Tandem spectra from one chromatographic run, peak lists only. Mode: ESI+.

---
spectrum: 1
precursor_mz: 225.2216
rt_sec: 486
productMz: [90.9036, 90.9472, 102.9494, 113.9633, 116.9650, 120.9130, 126.9252, 131.9758, 132.9598, 134.9757, 146.9774, 149.0115, 150.9669, 155.9750, 157.9914, 162.9897, 164.9849, 165.9874, 167.0233, 184.9548, 187.9985]
abundance: [0.07, 0.08, 0.10, 0.11, 0.26, 0.13, 0.05, 0.06, 0.07, 0.20, 0.19, 0.08, 0.06, 0.08, 0.11, 0.08, 1.00, 0.06, 0.08, 0.07, 0.17]

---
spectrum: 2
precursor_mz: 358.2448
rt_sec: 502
productMz: [95.0865, 116.9639, 146.9730, 162.9928, 164.9847, 165.9895, 191.0005, 206.9959, 209.0032, 221.0111, 239.0239, 307.1340, 311.1701, 313.2773, 327.1623, 328.1685, 329.1754, 330.1858, 347.1896, 348.1964]
abundance: [0.06, 0.07, 0.23, 0.07, 1.00, 0.06, 0.09, 0.05, 0.05, 0.17, 0.20, 0.06, 0.09, 0.07, 0.25, 0.06, 0.21, 0.05, 0.31, 0.05]

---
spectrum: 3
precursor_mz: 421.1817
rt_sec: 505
productMz: [146.9732, 149.0231, 152.9384, 162.9899, 164.9382, 164.9850, 180.9549, 182.9510, 184.9494, 200.9610, 202.9562, 313.2747]
abundance: [0.08, 0.15, 0.08, 0.04, 0.05, 0.22, 0.08, 1.00, 0.27, 0.21, 0.05, 0.12]

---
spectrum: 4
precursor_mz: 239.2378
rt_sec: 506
productMz: [72.9370, 90.9487, 91.0568, 102.9488, 116.9639, 132.9592, 134.9728, 146.9751, 148.9902, 150.9697, 152.9849, 164.9854, 165.9819, 166.9858, 174.9796, 190.9974, 206.9954, 208.9987]
abundance: [0.05, 0.04, 0.04, 0.04, 0.26, 0.06, 0.16, 0.19, 0.05, 0.07, 0.09, 1.00, 0.06, 0.05, 0.06, 0.04, 0.05, 0.04]

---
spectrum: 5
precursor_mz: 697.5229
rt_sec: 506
productMz: [95.0838, 109.1039, 137.1337, 239.2398, 257.2505, 277.0022, 285.2457, 313.2748, 314.2780, 327.2596, 331.2858, 337.0239, 347.1897, 353.2662, 354.2688, 355.1546, 364.1668, 365.1070, 365.1592, 365.2690, 367.2462, 368.2496, 369.2418, 379.0352, 385.2046, 397.0401, 403.2155, 415.0577, 445.2253]
abundance: [0.05, 0.04, 0.05, 0.22, 0.06, 0.11, 0.04, 0.34, 0.09, 0.05, 0.07, 0.05, 0.08, 0.45, 0.07, 0.07, 0.05, 0.19, 0.06, 0.05, 1.00, 0.16, 0.05, 0.13, 0.10, 0.08, 0.06, 0.04, 0.05]

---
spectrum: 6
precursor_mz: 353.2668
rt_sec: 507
productMz: [131.0022, 149.0091, 162.9879, 223.0510, 313.2038, 331.2159, 353.2675]
abundance: [0.06, 0.05, 0.06, 0.06, 0.05, 0.12, 1.00]

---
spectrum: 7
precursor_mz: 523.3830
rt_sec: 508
productMz: [95.0873, 146.9746, 164.9847, 203.0019, 221.0100, 239.0238, 239.2369, 257.2463, 311.1665, 313.2740, 314.2787, 327.1633, 329.1776, 330.1805, 347.1885, 348.1935, 365.1992, 385.2021, 401.2205, 402.2196, 403.2146, 404.2174, 405.2147, 459.2409, 477.2492]
abundance: [0.05, 0.07, 0.23, 0.05, 0.09, 0.11, 0.17, 0.05, 0.09, 0.54, 0.12, 0.07, 0.30, 0.06, 0.52, 0.08, 0.17, 0.15, 0.09, 0.04, 1.00, 0.26, 0.11, 0.09, 0.09]

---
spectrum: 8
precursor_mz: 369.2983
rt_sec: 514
productMz: [101.0587, 111.0447, 129.0555, 147.0682, 369.2988]
abundance: [0.09, 0.06, 0.12, 0.07, 1.00]

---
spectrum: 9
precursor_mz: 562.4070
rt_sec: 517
productMz: [121.1014, 135.1191, 247.2432, 265.2525, 335.1690, 337.1837, 338.1851, 339.2890, 353.1910, 355.1938, 356.1973, 411.2191, 412.2231, 413.2176]
abundance: [0.04, 0.06, 0.09, 0.17, 0.07, 0.17, 0.04, 0.13, 0.07, 1.00, 0.22, 0.28, 0.08, 0.06]

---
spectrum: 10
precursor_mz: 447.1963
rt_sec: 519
productMz: [134.9325, 146.9744, 152.9410, 164.9430, 164.9838, 180.9535, 182.9512, 183.9491, 184.9498, 200.9626, 202.9586, 335.1673, 337.1841, 339.2907, 340.2892, 353.1887, 355.1920, 356.1978, 411.2149]
abundance: [0.05, 0.04, 0.07, 0.04, 0.26, 0.08, 1.00, 0.05, 0.27, 0.16, 0.08, 0.11, 0.13, 0.19, 0.07, 0.07, 0.61, 0.10, 0.04]

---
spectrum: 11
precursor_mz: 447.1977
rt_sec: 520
productMz: [120.9161, 134.9306, 146.9715, 152.9419, 164.9848, 182.9510, 183.9455, 184.9478, 200.9620, 202.9633, 335.1722, 337.1798, 338.1856, 339.2903, 340.2950, 353.1841, 354.1950, 355.1933, 356.1997]
abundance: [0.05, 0.06, 0.07, 0.05, 0.20, 1.00, 0.04, 0.32, 0.23, 0.05, 0.08, 0.16, 0.05, 0.15, 0.07, 0.08, 0.05, 0.56, 0.07]

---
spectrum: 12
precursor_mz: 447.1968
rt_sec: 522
productMz: [152.9428, 164.9415, 164.9847, 180.9536, 182.9507, 183.9552, 184.9479, 200.9623, 202.9580, 335.1679, 337.1845, 339.2896, 353.1832, 355.1936, 356.1890]
abundance: [0.05, 0.05, 0.19, 0.05, 1.00, 0.06, 0.30, 0.25, 0.06, 0.06, 0.19, 0.11, 0.10, 0.40, 0.06]

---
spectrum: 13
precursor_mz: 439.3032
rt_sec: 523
productMz: [154.9364, 182.9558, 184.9523, 313.2749, 315.1508, 439.3040]
abundance: [0.04, 0.05, 0.13, 0.05, 0.04, 1.00]

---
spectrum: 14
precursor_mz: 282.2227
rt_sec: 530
productMz: [95.0882, 116.1100, 134.0984, 164.9864, 210.1288, 211.1369, 282.2224]
abundance: [0.05, 0.05, 0.69, 0.06, 0.09, 0.13, 1.00]

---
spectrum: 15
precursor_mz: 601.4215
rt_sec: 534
productMz: [89.0615, 175.1341, 186.1191, 389.2475]
abundance: [1.00, 0.52, 0.41, 0.61]

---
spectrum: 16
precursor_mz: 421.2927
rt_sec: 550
productMz: [131.0035, 149.0230, 365.1141, 421.2934]
abundance: [0.21, 1.00, 0.26, 0.69]

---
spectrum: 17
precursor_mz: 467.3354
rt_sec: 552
productMz: [313.2666, 465.3191, 467.3341]
abundance: [0.13, 0.08, 1.00]

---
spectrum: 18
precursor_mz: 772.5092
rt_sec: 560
productMz: [99.0817, 167.1054, 184.0724, 275.2001, 293.2104, 294.2154, 308.2959, 336.2496, 337.2674, 339.2934, 365.1066, 367.2472, 615.5186, 631.4947, 632.4990, 633.5063, 772.5179]
abundance: [0.05, 0.05, 0.32, 0.06, 0.40, 0.07, 0.05, 0.05, 0.06, 0.08, 0.06, 0.08, 0.04, 1.00, 0.38, 0.10, 0.10]

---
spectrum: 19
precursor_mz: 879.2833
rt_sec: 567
productMz: [172.1148, 471.1057, 472.1076, 473.1028, 474.1061, 475.1000]
abundance: [0.13, 1.00, 0.20, 0.55, 0.09, 0.04]

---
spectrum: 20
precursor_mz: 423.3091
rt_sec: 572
productMz: [145.0855, 189.0081, 313.2757, 321.1446, 365.1048, 365.2010, 423.3083]
abundance: [0.04, 0.08, 0.12, 0.04, 0.07, 0.07, 1.00]

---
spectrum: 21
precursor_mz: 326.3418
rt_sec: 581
productMz: [88.0764, 184.0767, 284.2980, 285.2948, 324.3311, 326.3413]
abundance: [0.07, 0.04, 0.35, 0.07, 0.06, 1.00]

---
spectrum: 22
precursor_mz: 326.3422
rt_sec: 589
productMz: [74.0621, 125.0017, 184.0731, 236.2376, 264.2686, 284.2961, 285.2970, 286.3040, 324.3295, 326.3424]
abundance: [0.05, 0.01, 0.06, 0.02, 0.02, 0.14, 0.03, 0.01, 0.02, 1.00]

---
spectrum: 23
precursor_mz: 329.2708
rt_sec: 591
productMz: [125.0004, 184.0740, 236.2382, 237.2453, 264.2693, 265.2726, 285.2993, 286.3024, 327.3447]
abundance: [0.24, 1.00, 0.46, 0.09, 0.22, 0.12, 0.11, 0.15, 0.11]

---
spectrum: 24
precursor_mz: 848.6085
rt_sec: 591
productMz: [184.0741, 185.0820, 236.2395, 250.2532, 251.2582, 264.2691, 268.2616, 365.1080, 393.3081, 476.4764, 488.4807, 489.4823, 506.4923, 507.5003, 508.5073, 830.5913, 831.5667]
abundance: [0.39, 0.07, 0.08, 1.00, 0.18, 0.12, 0.19, 0.06, 0.05, 0.05, 0.23, 0.12, 0.88, 0.35, 0.06, 0.20, 0.06]

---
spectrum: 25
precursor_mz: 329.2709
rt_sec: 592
productMz: [86.0972, 125.0008, 184.0745, 185.0771, 236.2380, 237.2425, 264.2678, 285.2960, 286.3032]
abundance: [0.11, 0.23, 1.00, 0.07, 0.43, 0.09, 0.19, 0.05, 0.06]

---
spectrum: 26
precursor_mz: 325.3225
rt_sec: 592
productMz: [124.9991, 184.0746, 236.2371, 284.2943, 285.2990]
abundance: [0.04, 0.16, 0.10, 1.00, 0.16]

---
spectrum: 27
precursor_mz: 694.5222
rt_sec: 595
productMz: [86.0976, 146.9813, 184.0747, 311.2912, 359.2577, 511.4891, 514.4590, 515.4622, 638.4534, 639.4552, 694.5232]
abundance: [0.03, 0.14, 0.26, 0.03, 0.04, 0.07, 0.54, 0.13, 0.46, 0.12, 1.00]

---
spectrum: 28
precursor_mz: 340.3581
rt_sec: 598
productMz: [86.0980, 88.0769, 125.0001, 184.0738, 185.0781, 236.2380, 237.2415, 264.2698, 340.3578]
abundance: [0.01, 0.09, 0.04, 0.18, 0.01, 0.09, 0.02, 0.03, 1.00]

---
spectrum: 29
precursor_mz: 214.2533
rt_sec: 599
productMz: [129.0464, 214.2535]
abundance: [0.12, 1.00]

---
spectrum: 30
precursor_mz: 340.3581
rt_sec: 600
productMz: [86.0977, 88.0772, 89.0799, 125.0003, 184.0737, 236.2379, 237.2415, 264.2688, 270.3155, 338.3447, 340.3580]
abundance: [0.01, 0.11, 0.01, 0.02, 0.07, 0.03, 0.01, 0.01, 0.01, 0.01, 1.00]

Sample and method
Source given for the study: food metagenome
MS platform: maXis
Study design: Untargeted LC-MS/MS metabolomics of non-fermented liquid foods and beverages such as sauces, juices, milks and sodas, from the Global FoodOmics project. Samples are ethanol extracts of diverse food items, with blanks and a standard mix as controls.
Extract: ethanol
Material: Cream_heavy_fluid
Method: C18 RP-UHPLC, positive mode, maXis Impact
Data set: GFOP - Food - Plate8 normalLQ
Keywords: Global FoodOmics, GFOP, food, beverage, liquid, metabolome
